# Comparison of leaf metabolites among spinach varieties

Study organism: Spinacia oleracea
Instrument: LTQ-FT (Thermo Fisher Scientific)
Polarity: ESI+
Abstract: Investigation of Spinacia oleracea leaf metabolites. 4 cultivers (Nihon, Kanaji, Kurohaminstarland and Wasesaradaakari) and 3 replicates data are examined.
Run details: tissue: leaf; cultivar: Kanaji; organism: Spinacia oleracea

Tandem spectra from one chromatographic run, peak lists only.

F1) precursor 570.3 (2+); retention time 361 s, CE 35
482.9 <57>
492.0 <49>
506.1 <83>
539.5 <66>
541.5 <999>
561.6 <138>

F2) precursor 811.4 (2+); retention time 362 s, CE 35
665.8 <47>
666.4 <107>
679.8 <230>
680.5 <395>
722.7 <129>
727.8 <60>
736.6 <999>
737.4 <187>
788.2 <159>
788.9 <53>
793.2 <68>
794.0 <56>
1065.4 <69>
1066.5 <42>
1164.5 <96>
1165.5 <149>
1221.6 <71>
1222.5 <61>

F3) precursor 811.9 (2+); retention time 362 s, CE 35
666.2 <63>
666.9 <151>
680.2 <240>
681.0 <367>
723.4 <132>
728.4 <86>
737.2 <999>
738.0 <235>
788.8 <162>
789.6 <69>
794.1 <76>
1066.5 <66>
1067.5 <47>
1164.6 <53>
1165.5 <114>
1166.5 <134>
1223.5 <81>

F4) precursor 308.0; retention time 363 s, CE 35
175.1 <80>
202.1 <256>
208.1 <79>
209.2 <78>
244.1 <859>
245.0 <143>
266.0 <469>
280.0 <999>

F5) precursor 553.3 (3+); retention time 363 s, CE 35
460.8 <206>
467.9 <146>
473.7 <181>
504.4 <164>
533.3 <132>
538.6 <294>
541.9 <226>
547.4 <230>
575.4 <434>
630.5 <157>
631.9 <521>
632.6 <134>
668.1 <276>
676.6 <429>
681.2 <153>
682.0 <263>
690.3 <999>
691.4 <224>
701.4 <312>
702.2 <153>
733.6 <181>
747.2 <333>

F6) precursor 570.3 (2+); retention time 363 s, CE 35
408.3 <48>
449.4 <52>
482.9 <51>
492.0 <93>
506.0 <102>
539.5 <88>
541.3 <999>
542.0 <843>
561.5 <163>
562.4 <41>

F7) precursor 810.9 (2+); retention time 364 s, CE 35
665.7 <72>
666.4 <87>
680.0 <543>
680.9 <72>
722.6 <157>
736.5 <999>
737.4 <90>
788.1 <202>
789.0 <41>
793.0 <89>
793.7 <45>
1065.4 <96>
1066.5 <43>
1164.5 <148>
1165.5 <97>
1221.6 <75>

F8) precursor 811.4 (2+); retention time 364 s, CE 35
666.2 <124>
667.0 <44>
680.2 <494>
681.0 <214>
722.9 <203>
727.8 <49>
736.8 <999>
737.5 <349>
788.5 <145>
789.5 <43>
793.6 <109>
1065.6 <53>
1066.5 <85>
1164.6 <81>
1165.5 <160>
1166.6 <47>
1221.5 <43>
1222.5 <98>

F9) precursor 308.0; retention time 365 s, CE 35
175.0 <95>
202.1 <248>
208.2 <86>
209.2 <81>
244.1 <889>
245.1 <134>
265.9 <481>
280.1 <999>

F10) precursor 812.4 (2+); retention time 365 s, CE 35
666.5 <166>
667.4 <120>
680.2 <202>
681.2 <790>
723.0 <101>
723.7 <156>
729.1 <66>
737.1 <843>
737.9 <999>
789.2 <303>
790.1 <62>
794.6 <136>
802.9 <54>
1066.5 <54>
1067.5 <61>
1068.5 <50>
1165.5 <127>
1166.5 <169>
1167.5 <150>
1222.6 <57>
1223.5 <69>
1224.5 <69>

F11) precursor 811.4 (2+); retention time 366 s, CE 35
666.2 <161>
667.0 <42>
680.1 <465>
680.9 <138>
722.9 <212>
728.0 <52>
736.8 <999>
737.5 <292>
788.3 <169>
789.2 <40>
793.6 <142>
1065.5 <51>
1066.4 <96>
1164.5 <79>
1165.5 <171>
1166.6 <67>
1222.5 <72>
1223.6 <44>

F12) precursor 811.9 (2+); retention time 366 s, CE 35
666.0 <77>
667.0 <167>
680.2 <306>
680.9 <553>
723.3 <165>
728.7 <58>
736.8 <533>
737.5 <999>
788.7 <261>
789.4 <54>
794.1 <117>
1065.4 <41>
1066.5 <62>
1067.5 <58>
1164.6 <73>
1165.5 <144>
1166.5 <176>
1167.5 <42>
1222.6 <58>
1223.6 <91>

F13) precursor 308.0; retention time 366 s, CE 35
175.1 <79>
202.1 <277>
208.1 <66>
209.2 <84>
244.0 <891>
245.1 <120>
265.9 <507>
280.0 <999>

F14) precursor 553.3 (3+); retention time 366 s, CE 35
451.1 <824>
451.7 <450>
527.5 <586>
530.3 <359>
533.8 <492>
538.7 <354>
541.9 <441>
566.6 <356>
621.7 <357>
630.6 <385>
632.8 <999>
637.4 <473>
667.4 <442>
668.8 <459>
676.3 <653>
677.0 <510>
690.4 <690>
691.1 <427>
701.7 <399>
733.0 <787>
812.9 <528>
820.9 <381>

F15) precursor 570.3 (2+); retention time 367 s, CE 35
483.0 <51>
492.0 <44>
506.0 <79>
539.4 <60>
541.5 <999>
561.5 <122>

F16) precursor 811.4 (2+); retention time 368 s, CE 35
308.4 <45>
666.2 <148>
667.3 <41>
680.4 <760>
722.8 <157>
723.5 <60>
727.7 <51>
728.5 <78>
736.7 <999>
737.5 <381>
788.4 <320>
793.6 <107>
794.5 <51>
802.2 <63>
1065.5 <43>
1066.5 <96>
1164.7 <104>
1165.6 <213>
1166.6 <71>
1222.5 <83>
1223.5 <46>

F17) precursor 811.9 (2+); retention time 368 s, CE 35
665.8 <42>
666.6 <120>
680.5 <545>
681.3 <103>
723.5 <146>
728.6 <58>
736.6 <309>
737.4 <999>
788.7 <194>
789.4 <71>
794.0 <126>
802.6 <45>
1066.5 <47>
1067.5 <67>
1164.5 <62>
1165.6 <82>
1166.5 <154>
1222.5 <49>
1223.5 <72>

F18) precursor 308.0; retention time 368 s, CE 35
175.1 <68>
202.0 <276>
208.1 <78>
209.1 <100>
244.1 <830>
245.1 <119>
265.9 <548>
280.0 <999>

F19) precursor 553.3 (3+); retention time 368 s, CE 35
426.3 <160>
451.5 <175>
457.1 <213>
481.2 <143>
529.3 <166>
533.6 <157>
538.3 <115>
541.7 <334>
575.4 <326>
621.7 <162>
622.5 <119>
632.0 <576>
668.6 <130>
676.2 <151>
677.0 <127>
681.7 <213>
690.5 <999>
691.4 <178>
701.6 <300>
732.8 <152>
733.5 <112>
747.0 <190>

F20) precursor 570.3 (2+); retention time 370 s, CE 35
492.0 <47>
506.0 <72>
539.6 <69>
541.5 <999>
561.6 <121>

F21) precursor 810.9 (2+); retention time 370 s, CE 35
308.2 <46>
533.3 <106>
666.1 <190>
680.0 <672>
681.0 <104>
722.6 <205>
727.9 <60>
736.3 <999>
736.9 <779>
788.0 <311>
793.2 <140>
794.2 <46>
801.6 <49>
1065.5 <128>
1066.5 <42>
1164.5 <301>
1165.5 <143>
1221.6 <95>
1222.6 <75>

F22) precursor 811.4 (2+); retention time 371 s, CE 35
666.2 <93>
667.0 <52>
680.2 <338>
680.8 <121>
681.5 <40>
722.9 <142>
736.3 <137>
737.0 <999>
788.4 <194>
793.7 <60>
1066.5 <59>
1164.5 <63>
1165.4 <141>
1166.6 <56>
1222.5 <64>

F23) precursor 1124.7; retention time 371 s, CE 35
1066.6 <999>

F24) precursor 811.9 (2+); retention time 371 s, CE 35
376.2 <74>
439.7 <141>
664.5 <64>
667.1 <330>
672.0 <200>
680.7 <758>
681.8 <67>
716.1 <83>
722.7 <122>
723.6 <415>
736.6 <94>
737.4 <999>
739.4 <81>
788.8 <265>
794.2 <93>
996.4 <54>
1066.3 <137>
1165.6 <139>
1166.6 <320>
1167.6 <57>
1222.8 <54>
1223.6 <75>

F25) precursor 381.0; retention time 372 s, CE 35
311.9 <250>
313.0 <999>

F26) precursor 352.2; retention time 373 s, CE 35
235.2 <999>

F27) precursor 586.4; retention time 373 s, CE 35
235.1 <110>
351.3 <92>
352.0 <231>
469.0 <999>

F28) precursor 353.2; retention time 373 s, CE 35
118.2 <50>
235.1 <884>
236.1 <999>

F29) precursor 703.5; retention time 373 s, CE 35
585.9 <999>

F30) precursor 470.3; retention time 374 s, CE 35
235.1 <252>
236.2 <305>
351.7 <401>
352.4 <140>
353.0 <999>

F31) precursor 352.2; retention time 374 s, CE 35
235.1 <999>

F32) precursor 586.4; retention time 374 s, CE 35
235.2 <173>
351.1 <62>
352.0 <430>
468.8 <999>

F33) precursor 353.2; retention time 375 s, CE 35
235.1 <564>
236.1 <999>

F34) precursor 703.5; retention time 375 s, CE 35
473.2 <999>

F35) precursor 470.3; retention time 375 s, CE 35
235.2 <270>
236.2 <273>
351.2 <67>
352.1 <328>
352.9 <999>

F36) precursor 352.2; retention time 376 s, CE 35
235.1 <999>

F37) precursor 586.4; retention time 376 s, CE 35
235.1 <59>
351.3 <67>
351.9 <490>
467.9 <106>
468.9 <999>
567.4 <45>

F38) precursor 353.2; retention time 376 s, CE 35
118.2 <55>
177.1 <57>
235.1 <512>
236.2 <999>

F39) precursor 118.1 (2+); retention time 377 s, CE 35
58.3 <515>
59.4 <999>
118.3 <118>

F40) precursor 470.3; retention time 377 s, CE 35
235.1 <251>
236.2 <152>
284.1 <41>
342.3 <53>
351.7 <319>
352.8 <999>
353.4 <40>
373.5 <42>
452.1 <75>

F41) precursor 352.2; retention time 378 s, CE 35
235.1 <999>

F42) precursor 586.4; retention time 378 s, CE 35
199.2 <95>
235.2 <106>
278.3 <94>
283.0 <96>
342.3 <140>
344.3 <98>
352.3 <147>
368.8 <212>
424.1 <103>
450.2 <76>
462.5 <80>
467.7 <44>
468.8 <999>
472.4 <43>
492.9 <43>
494.2 <294>
515.9 <82>
558.7 <112>
568.4 <402>

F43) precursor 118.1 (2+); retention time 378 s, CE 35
58.3 <634>
59.3 <999>
118.3 <51>

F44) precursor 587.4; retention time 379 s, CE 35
203.4 <401>
242.8 <289>
244.9 <999>
273.0 <70>
285.5 <105>
289.2 <135>
310.4 <229>
395.3 <258>
407.0 <235>
410.3 <171>
451.1 <251>
454.8 <215>
458.3 <128>
496.9 <142>
497.5 <667>
499.2 <603>
512.6 <253>
569.0 <309>

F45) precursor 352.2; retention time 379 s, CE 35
118.3 <70>
235.2 <999>
269.1 <42>
306.2 <81>
307.1 <69>
311.0 <48>

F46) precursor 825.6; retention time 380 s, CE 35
481.9 <660>
580.2 <294>
765.2 <999>
807.7 <954>

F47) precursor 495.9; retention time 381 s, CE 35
201.3 <103>
206.3 <113>
243.8 <237>
245.3 <98>
267.4 <224>
325.1 <999>
333.7 <968>
348.9 <98>
354.0 <357>
376.3 <67>
381.2 <77>
434.4 <209>
467.5 <353>
477.2 <397>
479.2 <93>

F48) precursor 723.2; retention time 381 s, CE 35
378.0 <63>
381.3 <119>
441.0 <999>
498.0 <112>
561.0 <197>
563.6 <182>
605.1 <71>
660.4 <268>

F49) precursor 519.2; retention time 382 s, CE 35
177.2 <999>
348.1 <81>
356.7 <44>

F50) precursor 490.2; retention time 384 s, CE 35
148.2 <999>

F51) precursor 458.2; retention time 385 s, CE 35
134.3 <999>
277.1 <631>
277.8 <234>
295.8 <545>
343.2 <343>

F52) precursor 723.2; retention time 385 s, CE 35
398.3 <625>
561.3 <999>

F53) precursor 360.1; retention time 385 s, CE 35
180.2 <48>
198.1 <68>
276.6 <59>
288.9 <89>
324.7 <999>
328.1 <186>
331.1 <89>
342.3 <180>
342.9 <271>
345.0 <338>
346.0 <865>

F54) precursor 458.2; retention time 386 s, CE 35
163.2 <999>
278.3 <295>
422.1 <498>

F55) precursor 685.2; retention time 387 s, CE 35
250.2 <999>

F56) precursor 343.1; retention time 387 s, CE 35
127.3 <61>
145.1 <40>
163.0 <63>
180.1 <111>
259.1 <59>
271.0 <71>
272.0 <85>
288.3 <115>
289.1 <253>
290.0 <240>
324.9 <999>
326.0 <447>

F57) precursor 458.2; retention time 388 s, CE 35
206.3 <418>
278.2 <999>
295.8 <355>
336.6 <399>
343.4 <523>
368.9 <881>

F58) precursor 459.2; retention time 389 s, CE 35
277.8 <167>
338.9 <999>

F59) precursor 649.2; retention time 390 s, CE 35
288.9 <263>
324.6 <999>
325.3 <86>
432.5 <317>
479.9 <571>

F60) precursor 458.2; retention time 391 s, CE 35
133.2 <659>
134.3 <263>
278.1 <386>
295.5 <999>
368.4 <533>

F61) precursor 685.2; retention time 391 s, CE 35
324.9 <999>
505.1 <441>

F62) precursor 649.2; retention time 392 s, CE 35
289.0 <196>
307.0 <462>
325.0 <380>
326.2 <999>
487.1 <154>

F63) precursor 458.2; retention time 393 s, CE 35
134.3 <216>
145.2 <223>
209.1 <165>
262.1 <222>
274.9 <336>
296.0 <157>
414.4 <103>
421.1 <64>
439.8 <999>
440.7 <313>
